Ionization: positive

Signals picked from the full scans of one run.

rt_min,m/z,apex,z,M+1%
9.34,87.055,5.0e6,1,3
9.34,134.064,3.8e6,1,13
9.34,120.066,1.2e6,-,-
9.34,493.111,1.1e6,1,24
9.34,90.055,7.4e5,-,-
9.34,134.058,7.0e5,-,-
9.34,74.023,6.2e5,-,-
9.34,373.037,6.2e5,-,-
9.36,118.086,2.2e6,-,-
9.36,192.050,1.4e6,1,7
9.36,255.016,9.7e5,-,-
9.36,166.071,5.4e5,-,-
9.39,361.057,1.1e7,1,15
9.39,423.110,6.4e6,1,14
9.39,378.083,4.8e6,1,14
9.39,420.107,1.2e6,1,24
9.39,377.087,1.2e6,-,-
9.39,251.069,9.5e5,-,-
9.39,174.040,9.2e5,-,-
9.39,237.006,8.2e5,-,-
9.41,177.039,1.7e7,1,6
9.41,383.039,7.7e6,1,14
9.41,141.018,3.5e6,1,6
9.41,199.021,2.9e6,-,-
9.41,360.060,2.8e6,-,-
9.41,194.066,2.4e6,1,7
9.41,191.066,2.1e6,1,7
9.41,129.018,1.9e6,1,9
9.41,95.013,1.3e6,-,-
9.41,276.998,9.6e5,-,-
9.41,551.073,8.4e5,-,-
9.41,743.090,7.9e5,1,28
9.41,399.012,7.6e5,-,-
9.41,293.097,7.0e5,-,-
9.41,321.092,5.1e5,-,-
9.44,104.071,2.6e6,1,5
9.44,131.118,1.9e6,1,6
9.44,382.042,1.8e6,-,-
9.44,210.061,5.8e5,-,-
9.46,416.068,6.0e5,-,-
9.48,76.039,4.8e6,1,3
9.48,76.021,6.7e5,-,-
9.48,213.048,5.5e5,-,-
9.51,224.076,1.9e6,-,-
9.51,375.040,8.2e5,-,-
9.51,79.043,8.1e5,-,-
9.51,190.071,6.0e5,-,-
9.51,436.089,5.8e5,1,33
9.53,308.091,2.0e8,1,11
9.53,106.050,1.9e7,1,4
9.53,110.057,5.9e6,-,-
9.53,162.076,3.0e6,1,5
9.53,179.049,2.4e6,-,-
9.53,216.063,2.0e6,1,7
9.53,311.095,1.7e6,-,-
9.53,88.039,1.3e6,-,-
9.53,76.021,1.3e6,-,-
9.53,233.059,1.2e6,1,9
9.53,180.087,1.0e6,-,-
9.53,162.022,6.5e5,-,-
9.53,466.100,6.2e5,-,-
9.53,83.060,5.8e5,-,-
9.56,76.020,5.3e5,-,-
9.58,508.110,1.0e6,-,-
9.61,330.073,4.8e6,1,10
9.61,615.174,1.2e6,1,21
9.61,346.047,6.7e5,-,-
9.63,84.044,1.2e7,1,5
9.63,399.144,6.8e6,1,15
9.63,131.053,5.9e6,-,-
9.63,252.108,2.0e6,1,8
9.66,148.061,2.2e8,1,0
9.66,149.064,1.4e7,1,2
9.66,102.055,1.0e7,1,5
9.66,154.074,4.8e6,-,-
9.66,491.157,2.0e6,1,18
9.66,131.034,1.1e6,-,-
9.66,130.054,6.6e5,-,-
9.66,184.006,6.5e5,-,-
9.68,513.140,1.1e6,1,15
9.68,184.138,8.2e5,-,-
9.70,136.064,1.1e6,-,-
9.73,131.053,5.3e6,-,-
9.73,185.071,1.1e6,-,-
9.73,148.056,1.1e6,-,-
9.73,148.014,7.0e5,-,-
9.75,184.073,3.6e8,1,5
9.75,148.109,5.2e5,-,-
9.78,367.139,3.1e7,1,9
9.78,206.055,3.3e6,1,8
9.78,125.000,1.5e6,-,-
9.78,427.106,5.6e5,1,23
9.80,184.065,2.5e6,-,-
9.80,184.080,1.8e6,-,-
9.80,161.129,1.1e6,1,12
9.80,389.121,1.1e6,1,10
9.83,262.050,4.6e6,-,-
9.85,104.107,1.0e6,-,-
9.85,395.161,7.1e5,-,-
9.90,263.087,1.0e6,-,-
